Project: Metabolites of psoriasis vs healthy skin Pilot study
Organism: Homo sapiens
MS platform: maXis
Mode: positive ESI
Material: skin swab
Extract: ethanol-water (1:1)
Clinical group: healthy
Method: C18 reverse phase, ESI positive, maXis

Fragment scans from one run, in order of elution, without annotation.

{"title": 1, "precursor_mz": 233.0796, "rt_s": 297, "mass": [83.078, 97.104, 109.066, 136.954, 161.058, 163.876, 186.053, 193.115, 210.115, 217.067, 217.103, 217.141, 221.113, 233.077], "i": [32, 74, 263, 284, 294, 84, 216, 195, 305, 100, 342, 258, 294, 999]}

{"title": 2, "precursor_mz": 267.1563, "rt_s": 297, "mass": [110.109, 164.113, 167.067, 169.010, 169.127, 201.046, 208.909, 221.113, 240.126, 249.144, 267.154], "i": [507, 279, 360, 272, 301, 294, 257, 309, 507, 551, 999]}

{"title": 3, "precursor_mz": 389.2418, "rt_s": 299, "mass": [95.087, 121.039, 137.103, 147.119, 213.149, 225.118, 263.134, 353.260, 370.284, 371.232, 378.741, 387.218, 387.273, 389.242], "i": [431, 507, 304, 340, 441, 355, 380, 314, 436, 679, 360, 340, 309, 999]}

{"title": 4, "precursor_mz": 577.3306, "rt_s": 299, "mass": [139.052, 139.105, 153.091, 153.133, 261.119, 277.140, 377.215, 405.254, 477.297, 487.764, 513.309, 540.365, 557.388, 577.328], "i": [398, 455, 386, 373, 411, 417, 424, 386, 417, 582, 506, 367, 373, 999]}

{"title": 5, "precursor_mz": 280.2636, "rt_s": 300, "mass": [84.041, 91.050, 94.066, 107.074, 117.074, 136.123, 165.215, 236.162, 248.231, 250.257, 260.231, 262.250, 278.245, 280.265], "i": [111, 117, 137, 123, 109, 150, 107, 109, 271, 125, 121, 201, 256, 999]}

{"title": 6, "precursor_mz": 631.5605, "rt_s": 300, "mass": [245.211, 250.198, 250.251, 278.248, 280.265, 281.260, 298.275, 316.286, 317.288, 338.264, 380.252, 391.203, 417.235, 629.286], "i": [78, 68, 94, 100, 317, 81, 154, 999, 280, 69, 67, 84, 95, 83]}

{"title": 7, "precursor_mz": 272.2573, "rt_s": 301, "mass": [93.074, 104.067, 133.099, 149.059, 151.147, 189.113, 213.893, 219.099, 225.191, 227.134, 227.158, 238.177, 251.095, 272.255], "i": [135, 178, 517, 398, 390, 525, 500, 313, 423, 313, 415, 322, 449, 999]}

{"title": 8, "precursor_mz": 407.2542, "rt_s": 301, "mass": [100.083, 117.074, 121.039, 129.064, 139.053, 139.077, 165.090, 251.136, 353.047, 355.685, 389.241, 389.284, 390.251, 407.253], "i": [187, 247, 520, 219, 174, 238, 178, 206, 279, 193, 812, 298, 292, 999]}

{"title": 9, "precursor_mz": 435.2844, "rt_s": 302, "mass": [125.095, 129.089, 139.048, 185.143, 245.074, 308.130, 321.198, 344.992, 371.143, 371.231, 406.183, 432.238, 433.257, 435.282], "i": [512, 543, 464, 431, 527, 448, 448, 448, 543, 464, 567, 431, 751, 999]}

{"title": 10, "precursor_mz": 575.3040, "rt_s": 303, "mass": [107.115, 129.070, 152.114, 189.108, 227.127, 246.149, 248.139, 371.005, 387.191, 387.282, 415.236, 539.283, 557.318, 573.314], "i": [666, 594, 720, 621, 999, 621, 648, 693, 774, 585, 657, 666, 693, 720]}

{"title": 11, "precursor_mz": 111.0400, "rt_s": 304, "mass": [98.512, 99.012, 99.535, 99.790, 100.013, 108.206, 108.519], "i": [890, 999, 576, 80, 328, 233, 292]}

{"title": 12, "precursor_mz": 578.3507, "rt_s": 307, "mass": [136.120, 141.018, 165.100, 213.108, 227.132, 245.135, 293.031, 335.186, 338.198, 355.206, 387.235, 401.224, 426.175, 543.318], "i": [518, 540, 488, 903, 836, 629, 481, 496, 570, 659, 629, 511, 503, 999]}

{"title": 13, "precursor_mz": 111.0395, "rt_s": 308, "mass": [82.021, 88.024, 89.020, 96.012, 97.031, 99.013, 100.031, 101.007, 102.032], "i": [436, 999, 488, 639, 526, 533, 563, 511, 488]}

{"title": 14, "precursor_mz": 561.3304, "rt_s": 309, "mass": [111.081, 133.099, 146.094, 211.107, 217.143, 307.171, 319.183, 355.662, 361.210, 373.221, 460.453, 527.256, 559.337, 561.336], "i": [568, 594, 560, 534, 620, 542, 542, 749, 594, 999, 542, 577, 732, 732]}

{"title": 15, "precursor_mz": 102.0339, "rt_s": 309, "mass": [88.023, 97.031], "i": [999, 452]}

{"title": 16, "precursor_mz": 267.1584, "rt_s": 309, "mass": [111.043, 139.070, 155.102, 195.109, 199.156, 234.083, 235.124, 249.155, 249.186, 257.198, 267.156], "i": [277, 358, 351, 290, 230, 344, 108, 540, 317, 128, 999]}

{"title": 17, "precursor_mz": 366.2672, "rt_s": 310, "mass": [95.089, 98.064, 102.056, 110.069, 111.056, 156.079, 159.121, 212.125, 302.171, 329.251, 346.148, 348.248, 349.255, 366.273], "i": [196, 233, 346, 411, 211, 788, 202, 202, 190, 187, 196, 457, 282, 999]}

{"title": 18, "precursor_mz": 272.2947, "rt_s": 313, "mass": [114.059, 121.105, 168.115, 170.113, 186.976, 197.119, 212.928, 214.113, 219.137, 231.009, 232.156, 235.201, 248.002, 272.295], "i": [148, 123, 120, 130, 145, 118, 220, 148, 150, 118, 163, 123, 155, 999]}

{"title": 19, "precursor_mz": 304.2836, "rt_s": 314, "mass": [118.090, 151.105, 157.094, 161.131, 169.044, 182.083, 229.083, 238.078, 240.900, 242.244, 265.189, 267.154, 287.204, 304.281], "i": [500, 450, 400, 583, 516, 466, 408, 416, 475, 375, 416, 516, 524, 999]}

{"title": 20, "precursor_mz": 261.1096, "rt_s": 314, "mass": [90.980, 109.100, 123.115, 169.052, 189.127, 197.119, 207.140, 214.929, 225.155, 227.155, 230.122, 240.107, 245.179, 261.113], "i": [184, 229, 209, 217, 172, 192, 233, 180, 213, 205, 184, 303, 209, 999]}

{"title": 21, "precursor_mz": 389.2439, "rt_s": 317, "mass": [105.075, 175.020, 202.084, 271.208, 284.163, 293.205, 320.674, 348.182, 357.183, 371.221, 382.192, 387.226, 387.347, 389.242], "i": [398, 932, 368, 454, 417, 355, 349, 454, 355, 380, 337, 435, 337, 999]}

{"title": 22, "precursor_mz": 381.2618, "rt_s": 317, "mass": [122.109, 140.073, 181.068, 183.101, 210.121, 227.185, 267.089, 294.231, 312.117, 328.673, 355.176, 362.284, 377.906, 381.258], "i": [304, 484, 335, 292, 447, 360, 292, 372, 310, 354, 323, 304, 285, 999]}

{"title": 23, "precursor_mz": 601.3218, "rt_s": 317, "mass": [125.094, 135.083, 167.078, 213.047, 239.135, 252.075, 306.227, 379.666, 397.228, 420.156, 499.246, 554.266, 583.308, 584.332], "i": [455, 517, 442, 421, 408, 530, 415, 462, 999, 421, 415, 449, 503, 421]}

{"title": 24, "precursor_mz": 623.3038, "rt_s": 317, "mass": [125.117, 128.985, 209.157, 225.113, 291.185, 295.275, 325.229, 335.221, 397.167, 491.261, 591.382, 621.355, 621.399, 623.311], "i": [715, 536, 520, 560, 585, 463, 495, 585, 585, 471, 552, 503, 910, 999]}

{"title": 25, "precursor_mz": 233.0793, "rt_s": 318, "mass": [96.855, 151.078, 151.947, 189.072, 191.037, 203.103, 217.111, 223.107, 233.079], "i": [138, 212, 226, 285, 189, 309, 157, 175, 999]}

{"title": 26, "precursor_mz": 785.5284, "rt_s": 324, "mass": [199.187, 268.265, 268.827, 299.141, 313.246, 351.174, 371.327, 437.193, 438.198, 441.328, 695.310, 748.348, 766.506, 782.951], "i": [102, 261, 91, 91, 89, 99, 348, 999, 176, 105, 91, 97, 92, 96]}

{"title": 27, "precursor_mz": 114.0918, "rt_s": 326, "mass": [75.990, 114.090], "i": [69, 999]}

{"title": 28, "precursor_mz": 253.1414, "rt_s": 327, "mass": [189.135, 194.155, 208.177, 234.120, 236.028, 237.187, 253.141], "i": [139, 129, 102, 118, 144, 129, 999]}

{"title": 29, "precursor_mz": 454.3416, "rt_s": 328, "mass": [109.105, 125.133, 167.080, 173.110, 179.112, 188.122, 193.775, 226.140, 259.179, 321.205, 417.166, 448.949, 450.298, 454.346], "i": [230, 188, 246, 191, 198, 198, 201, 195, 211, 211, 204, 246, 207, 999]}

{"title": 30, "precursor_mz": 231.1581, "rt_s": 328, "mass": [106.035, 108.105, 126.091, 149.076, 153.088, 168.979, 169.096, 185.094, 203.061, 204.133, 208.107, 215.121, 217.144, 231.157], "i": [525, 565, 373, 394, 636, 605, 767, 605, 484, 353, 706, 343, 999, 232]}

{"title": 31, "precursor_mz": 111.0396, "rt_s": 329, "mass": [88.024, 99.015, 102.035], "i": [999, 762, 973]}

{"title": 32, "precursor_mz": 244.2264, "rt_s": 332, "mass": [88.027, 95.110, 95.126, 122.017, 173.100, 207.135, 208.143, 209.050, 211.131, 217.120, 226.221, 227.089, 227.155, 244.224], "i": [136, 197, 122, 347, 415, 224, 265, 353, 421, 489, 347, 347, 415, 999]}

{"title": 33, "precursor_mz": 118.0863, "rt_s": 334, "mass": [114.707, 118.087], "i": [15, 999]}

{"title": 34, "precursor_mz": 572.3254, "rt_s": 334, "mass": [87.045, 93.070, 97.100, 109.103, 151.093, 159.104, 189.102, 208.134, 227.128, 240.237, 289.144, 307.164, 334.930, 337.108], "i": [225, 329, 234, 228, 193, 218, 225, 231, 259, 193, 999, 477, 202, 272]}

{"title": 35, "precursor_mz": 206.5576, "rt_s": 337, "mass": [97.094, 105.035, 106.039, 145.050, 160.985, 161.015, 171.102, 177.912, 178.095, 178.998, 195.050, 197.013, 198.019, 204.057], "i": [185, 999, 166, 140, 185, 117, 202, 91, 94, 277, 520, 381, 182, 631]}

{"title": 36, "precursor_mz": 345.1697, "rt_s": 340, "mass": [97.098, 125.093, 151.073, 163.004, 164.008, 181.016, 189.114, 203.130, 223.161, 244.011, 244.822, 310.245, 325.700, 345.168], "i": [137, 127, 153, 999, 127, 231, 127, 261, 350, 137, 135, 127, 127, 350]}

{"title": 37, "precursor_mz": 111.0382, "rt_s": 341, "mass": [79.017, 93.068, 96.010, 99.012, 99.116], "i": [545, 340, 503, 999, 326]}

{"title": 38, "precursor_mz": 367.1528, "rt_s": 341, "mass": [95.085, 109.112, 166.973, 170.077, 203.177, 217.167, 245.153, 277.186, 290.157, 339.040, 351.212, 363.925, 365.018, 367.155], "i": [122, 114, 264, 125, 120, 135, 112, 112, 122, 129, 114, 141, 175, 999]}

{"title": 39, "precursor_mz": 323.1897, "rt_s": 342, "mass": [83.092, 95.087, 109.120, 119.088, 124.119, 155.105, 169.085, 183.175, 184.177, 207.095, 243.191, 245.083, 248.127, 321.161], "i": [145, 331, 158, 168, 140, 127, 194, 999, 130, 153, 138, 171, 196, 186]}

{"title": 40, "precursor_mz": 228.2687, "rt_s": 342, "mass": [90.974, 93.074, 97.104, 105.069, 127.073, 149.062, 151.105, 169.123, 173.137, 193.156, 209.151, 211.021, 217.129, 228.269], "i": [143, 121, 159, 121, 170, 123, 126, 178, 132, 195, 118, 195, 211, 999]}

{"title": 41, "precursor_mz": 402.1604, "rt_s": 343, "mass": [119.053, 181.054, 191.062, 191.101, 240.200, 263.137, 265.195, 275.151, 276.167, 277.037, 312.191, 313.179, 379.140, 397.154], "i": [572, 495, 615, 580, 615, 512, 529, 760, 512, 529, 563, 512, 922, 999]}

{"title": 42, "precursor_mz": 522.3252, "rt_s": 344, "mass": [109.064, 119.090, 122.087, 144.101, 160.106, 175.149, 238.158, 243.210, 244.129, 360.275, 390.676, 488.067, 507.497, 520.334], "i": [577, 528, 585, 536, 503, 560, 495, 577, 528, 999, 495, 617, 495, 495]}

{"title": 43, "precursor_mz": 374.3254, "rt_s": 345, "mass": [109.103, 151.078, 158.085, 201.147, 212.128, 213.152, 238.886, 255.235, 256.232, 281.205, 296.931, 308.217, 354.161, 374.327], "i": [306, 315, 292, 292, 306, 269, 306, 999, 370, 260, 278, 269, 269, 799]}

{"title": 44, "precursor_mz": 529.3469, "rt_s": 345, "mass": [201.164, 207.060, 215.092, 222.837, 233.153, 239.172, 255.203, 260.082, 261.109, 305.668, 375.075, 385.245, 527.325, 529.352], "i": [320, 301, 306, 301, 306, 310, 296, 310, 267, 281, 393, 286, 432, 999]}

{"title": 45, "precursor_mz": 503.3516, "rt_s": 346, "mass": [84.050, 109.025, 137.136, 140.999, 153.091, 190.134, 281.189, 304.924, 320.294, 321.294, 321.319, 427.220, 469.313, 503.345], "i": [412, 412, 368, 381, 437, 412, 412, 462, 999, 699, 368, 431, 418, 787]}

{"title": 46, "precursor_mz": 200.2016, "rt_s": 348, "mass": [111.083, 123.122, 141.070, 155.107, 155.975, 157.082, 159.968, 165.123, 173.124, 184.149, 192.944, 200.204], "i": [251, 357, 245, 298, 397, 370, 304, 205, 397, 377, 304, 999]}

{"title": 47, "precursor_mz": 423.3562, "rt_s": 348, "mass": [129.068, 149.130, 175.149, 254.150, 320.052, 320.296, 320.372, 321.299, 322.300, 370.343, 382.900, 389.966, 421.204, 423.358], "i": [54, 55, 55, 48, 67, 999, 69, 423, 105, 49, 50, 52, 54, 434]}

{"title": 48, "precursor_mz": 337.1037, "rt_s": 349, "mass": [107.086, 109.106, 123.038, 138.088, 149.098, 161.074, 193.062, 241.110, 247.204, 268.124, 304.137, 319.203, 335.213, 337.105], "i": [289, 171, 213, 315, 205, 224, 262, 213, 160, 182, 235, 201, 243, 999]}

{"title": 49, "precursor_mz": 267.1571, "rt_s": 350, "mass": [99.041, 108.088, 133.106, 138.090, 153.128, 157.104, 160.925, 179.128, 180.181, 181.119, 234.059, 249.158, 251.126, 267.158], "i": [86, 90, 129, 100, 76, 151, 78, 88, 96, 114, 125, 88, 82, 999]}

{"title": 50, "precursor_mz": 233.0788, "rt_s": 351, "mass": [124.048, 145.110, 191.103, 216.131, 217.107, 217.135, 220.166, 233.078], "i": [577, 447, 520, 325, 479, 374, 357, 999]}

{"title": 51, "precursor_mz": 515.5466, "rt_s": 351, "mass": [83.047, 131.084, 133.099, 140.068, 171.102, 175.112, 207.135, 213.123, 216.175, 234.187, 258.283, 267.135, 298.179, 457.264], "i": [283, 256, 234, 243, 265, 252, 265, 261, 239, 234, 999, 331, 261, 248]}

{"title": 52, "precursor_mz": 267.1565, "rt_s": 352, "mass": [132.989, 133.060, 167.111, 188.079, 189.130, 209.131, 211.764, 219.031, 219.099, 221.152, 249.186, 250.151, 251.211, 267.156], "i": [90, 80, 75, 115, 78, 111, 69, 69, 124, 67, 88, 82, 117, 999]}

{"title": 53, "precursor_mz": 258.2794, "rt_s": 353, "mass": [95.089, 127.044, 128.045, 128.148, 141.089, 201.029, 205.080, 222.191, 225.155, 240.267, 258.278], "i": [107, 189, 125, 116, 133, 151, 116, 99, 92, 104, 999]}

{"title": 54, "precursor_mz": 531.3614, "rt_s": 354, "mass": [101.059, 142.092, 177.022, 191.145, 201.164, 203.126, 245.108, 301.025, 387.211, 483.353, 520.505, 523.793, 529.359, 531.369], "i": [500, 507, 445, 460, 539, 437, 460, 453, 507, 460, 453, 500, 999, 859]}

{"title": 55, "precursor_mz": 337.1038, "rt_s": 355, "mass": [87.041, 157.059, 183.106, 187.104, 200.162, 221.113, 270.250, 273.140, 280.250, 308.182, 311.208, 320.258, 335.189, 337.102], "i": [280, 330, 250, 255, 255, 250, 270, 320, 300, 370, 255, 250, 290, 999]}

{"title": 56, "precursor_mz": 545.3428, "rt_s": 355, "mass": [181.124, 185.961, 187.096, 197.097, 201.111, 264.141, 307.091, 323.844, 349.188, 387.653, 404.290, 429.260, 499.482, 545.346], "i": [382, 414, 471, 407, 452, 426, 401, 465, 426, 388, 388, 401, 401, 999]}

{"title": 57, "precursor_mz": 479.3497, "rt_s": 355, "mass": [109.099, 163.116, 175.130, 184.065, 242.024, 288.236, 291.139, 295.149, 296.295, 297.299, 298.300, 311.672, 343.163, 479.352], "i": [82, 75, 101, 88, 104, 85, 75, 79, 999, 162, 88, 80, 82, 554]}

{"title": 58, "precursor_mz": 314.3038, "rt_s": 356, "mass": [90.057, 111.121, 113.097, 114.131, 149.061, 183.198, 195.142, 217.044, 224.946, 245.071, 249.055, 259.230, 272.229, 279.242], "i": [288, 356, 239, 252, 999, 274, 414, 288, 225, 257, 220, 203, 405, 216]}

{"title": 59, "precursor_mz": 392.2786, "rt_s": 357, "mass": [103.096, 135.116, 150.032, 163.151, 171.115, 245.067, 261.186, 296.239, 300.184, 340.975, 369.204, 375.275, 377.234, 392.282], "i": [512, 401, 401, 470, 563, 461, 444, 444, 393, 546, 504, 435, 478, 999]}

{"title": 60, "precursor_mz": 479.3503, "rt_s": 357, "mass": [90.053, 97.098, 129.057, 153.089, 253.055, 296.295, 297.293, 321.195, 358.134, 408.695, 410.304, 432.180, 477.345, 479.352], "i": [110, 102, 101, 110, 111, 999, 253, 124, 133, 106, 101, 119, 138, 374]}

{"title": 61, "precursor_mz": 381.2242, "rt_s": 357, "mass": [108.078, 154.929, 159.076, 163.149, 181.052, 190.113, 268.224, 296.147, 328.043, 336.165, 345.232, 356.672, 379.214, 381.226], "i": [128, 118, 125, 142, 149, 142, 125, 123, 133, 121, 140, 144, 123, 999]}

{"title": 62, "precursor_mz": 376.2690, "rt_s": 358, "mass": [97.100, 99.043, 119.083, 125.096, 153.094, 154.937, 171.102, 189.108, 195.176, 245.027, 313.207, 337.135, 359.246, 360.246], "i": [450, 320, 340, 999, 405, 400, 405, 420, 305, 315, 465, 345, 819, 315]}

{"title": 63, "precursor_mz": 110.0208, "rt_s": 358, "mass": [86.006, 87.004, 97.030, 107.020], "i": [715, 641, 789, 999]}

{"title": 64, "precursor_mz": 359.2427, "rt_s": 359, "mass": [111.077, 136.046, 163.079, 179.110, 185.146, 189.120, 200.108, 219.173, 245.117, 247.095, 285.153, 297.219, 328.284, 359.242], "i": [500, 457, 999, 440, 457, 584, 491, 474, 542, 491, 483, 508, 626, 830]}

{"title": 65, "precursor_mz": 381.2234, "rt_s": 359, "mass": [95.083, 109.062, 119.081, 120.070, 306.134, 316.184, 341.192, 347.270, 347.845, 356.147, 359.203, 363.326, 379.239, 381.221], "i": [726, 742, 772, 726, 742, 893, 772, 893, 711, 954, 999, 908, 848, 711]}

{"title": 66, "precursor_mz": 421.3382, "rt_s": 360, "mass": [119.088, 122.107, 177.080, 199.139, 212.155, 280.027, 296.285, 305.188, 320.148, 384.193, 387.723, 405.162, 419.284, 421.337], "i": [189, 192, 203, 206, 199, 342, 199, 196, 189, 227, 192, 248, 227, 999]}

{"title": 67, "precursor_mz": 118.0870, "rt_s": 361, "mass": [118.087], "i": [999]}

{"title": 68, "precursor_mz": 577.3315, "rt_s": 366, "mass": [95.048, 107.086, 153.052, 215.912, 221.143, 223.131, 247.173, 315.283, 331.273, 332.284, 365.135, 505.748, 575.325, 577.335], "i": [270, 274, 297, 306, 301, 274, 257, 274, 432, 360, 306, 306, 257, 999]}

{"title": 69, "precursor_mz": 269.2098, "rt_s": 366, "mass": [115.040, 149.131, 190.170, 205.192, 207.129, 215.174, 223.208, 241.048, 247.060, 251.243, 269.210], "i": [153, 445, 183, 270, 323, 179, 183, 231, 52, 253, 999]}

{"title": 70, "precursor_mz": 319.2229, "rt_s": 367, "mass": [151.093, 173.179, 199.055, 206.152, 217.126, 257.246, 261.193, 299.206, 299.303, 301.222, 317.209, 317.280, 317.319, 319.225], "i": [328, 398, 342, 475, 335, 391, 391, 412, 384, 335, 349, 342, 566, 999]}

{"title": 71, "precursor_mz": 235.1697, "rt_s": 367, "mass": [121.096, 123.042, 149.011, 173.082, 177.130, 179.105, 217.141, 220.021, 225.062, 235.171], "i": [312, 303, 250, 216, 230, 389, 192, 235, 197, 999]}

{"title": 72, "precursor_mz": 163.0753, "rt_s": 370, "mass": [84.960, 105.035, 135.974, 139.981, 143.058, 163.074], "i": [237, 350, 210, 167, 272, 999]}

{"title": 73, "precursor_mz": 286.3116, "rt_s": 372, "mass": [109.099, 155.142, 170.949, 197.192, 220.927, 224.228, 226.221, 250.107, 268.298, 269.218, 269.264, 269.300, 286.314], "i": [238, 171, 176, 171, 146, 222, 130, 305, 180, 159, 155, 184, 999]}

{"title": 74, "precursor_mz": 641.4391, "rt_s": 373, "mass": [129.071, 137.135, 199.106, 212.157, 215.156, 237.885, 261.161, 279.166, 299.204, 435.328, 579.399, 605.418, 624.429, 641.447], "i": [473, 762, 508, 416, 421, 416, 572, 566, 537, 525, 410, 999, 860, 589]}

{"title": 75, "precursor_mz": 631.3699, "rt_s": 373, "mass": [183.063, 227.130, 252.161, 269.036, 270.172, 365.258, 386.331, 397.224, 415.231, 442.072, 443.261, 552.349, 567.325, 613.354], "i": [272, 999, 347, 259, 305, 318, 263, 443, 322, 280, 506, 297, 284, 539]}

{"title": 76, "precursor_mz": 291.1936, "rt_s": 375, "mass": [85.099, 128.117, 149.091, 160.063, 160.121, 164.151, 191.106, 208.017, 215.136, 227.053, 262.177, 272.132, 275.234], "i": [708, 620, 582, 721, 455, 683, 442, 999, 784, 683, 531, 392, 190]}

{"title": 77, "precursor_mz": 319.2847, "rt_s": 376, "mass": [87.045, 89.060, 91.055, 133.083, 151.096, 158.083, 191.054, 202.223, 209.194, 213.013, 241.236, 283.213, 301.232, 317.210], "i": [633, 535, 999, 464, 767, 535, 696, 446, 464, 446, 428, 500, 401, 428]}

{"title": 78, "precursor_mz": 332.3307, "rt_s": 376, "mass": [91.053, 133.104, 136.116, 136.137, 141.129, 143.089, 149.057, 164.154, 189.111, 197.141, 217.068, 240.277, 315.230, 332.332], "i": [331, 146, 282, 142, 124, 122, 127, 140, 138, 115, 133, 135, 166, 999]}

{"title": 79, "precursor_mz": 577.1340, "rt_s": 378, "mass": [86.061, 119.090, 133.089, 163.078, 191.117, 283.143, 299.244, 333.168, 365.135, 366.144, 414.216, 429.251, 465.373, 577.131], "i": [283, 222, 230, 234, 260, 260, 222, 256, 336, 238, 219, 226, 298, 999]}

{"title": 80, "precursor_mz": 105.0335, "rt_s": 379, "mass": [95.050, 105.034], "i": [321, 999]}

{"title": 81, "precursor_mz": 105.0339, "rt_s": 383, "mass": [95.052, 105.035], "i": [999, 999]}

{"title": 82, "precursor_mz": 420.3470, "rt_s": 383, "mass": [88.044, 104.072, 107.010, 136.051, 160.098, 161.099, 198.996, 219.211, 239.109, 254.210, 260.236, 289.168, 337.228, 420.347], "i": [378, 999, 305, 331, 300, 305, 274, 300, 290, 300, 342, 280, 368, 730]}

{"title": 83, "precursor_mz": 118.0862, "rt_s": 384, "mass": [98.964, 118.086], "i": [86, 999]}

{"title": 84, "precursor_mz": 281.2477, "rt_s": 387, "mass": [80.115, 81.070, 95.086, 99.081, 111.117, 123.120, 135.083, 135.116, 152.158, 175.151, 179.145, 205.194, 245.227, 264.233], "i": [413, 519, 639, 426, 553, 879, 393, 579, 493, 799, 593, 393, 999, 673]}

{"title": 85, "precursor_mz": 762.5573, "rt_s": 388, "mass": [125.102, 133.084, 146.091, 151.110, 177.112, 207.152, 221.125, 454.925, 483.362, 505.346, 683.358, 759.374, 759.493, 762.550], "i": [433, 999, 388, 420, 477, 375, 420, 388, 757, 643, 388, 388, 763, 827]}

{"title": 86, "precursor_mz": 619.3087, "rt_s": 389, "mass": [89.060, 103.037, 135.097, 171.100, 178.055, 199.122, 221.139, 279.169, 499.365, 539.411, 555.315, 585.404, 617.376, 619.308], "i": [137, 151, 141, 137, 145, 215, 139, 147, 137, 172, 149, 185, 215, 999]}

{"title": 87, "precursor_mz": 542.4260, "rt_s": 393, "mass": [79.057, 80.056, 107.086, 125.097, 143.109, 147.117, 195.109, 227.200, 289.189, 291.123, 345.250, 372.247, 403.248, 425.184], "i": [659, 886, 999, 649, 721, 679, 700, 659, 876, 659, 711, 793, 700, 669]}

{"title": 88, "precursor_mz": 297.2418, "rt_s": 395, "mass": [83.087, 127.114, 135.118, 137.103, 162.145, 169.123, 169.155, 170.123, 200.153, 237.187, 251.233, 256.275, 278.220, 279.233], "i": [408, 402, 402, 415, 383, 949, 383, 829, 408, 434, 383, 408, 496, 999]}

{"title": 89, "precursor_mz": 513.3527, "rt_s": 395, "mass": [97.104, 147.064, 164.959, 233.153, 263.072, 291.160, 320.301, 323.257, 397.268, 398.281, 471.339, 495.383, 511.348, 513.357], "i": [223, 302, 258, 182, 182, 196, 185, 199, 302, 216, 199, 436, 261, 999]}

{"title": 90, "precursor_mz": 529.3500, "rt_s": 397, "mass": [99.083, 143.118, 157.067, 233.081, 279.176, 286.181, 319.185, 413.257, 436.771, 442.373, 498.168, 511.388, 527.344, 527.394], "i": [837, 755, 744, 894, 790, 802, 802, 965, 790, 814, 860, 999, 976, 732]}

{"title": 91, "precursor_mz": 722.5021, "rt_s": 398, "mass": [75.088, 113.093, 159.119, 177.111, 191.095, 219.120, 291.231, 351.182, 391.203, 395.258, 425.794, 703.465, 705.469, 722.502], "i": [185, 153, 157, 153, 153, 170, 212, 155, 204, 162, 175, 160, 170, 999]}
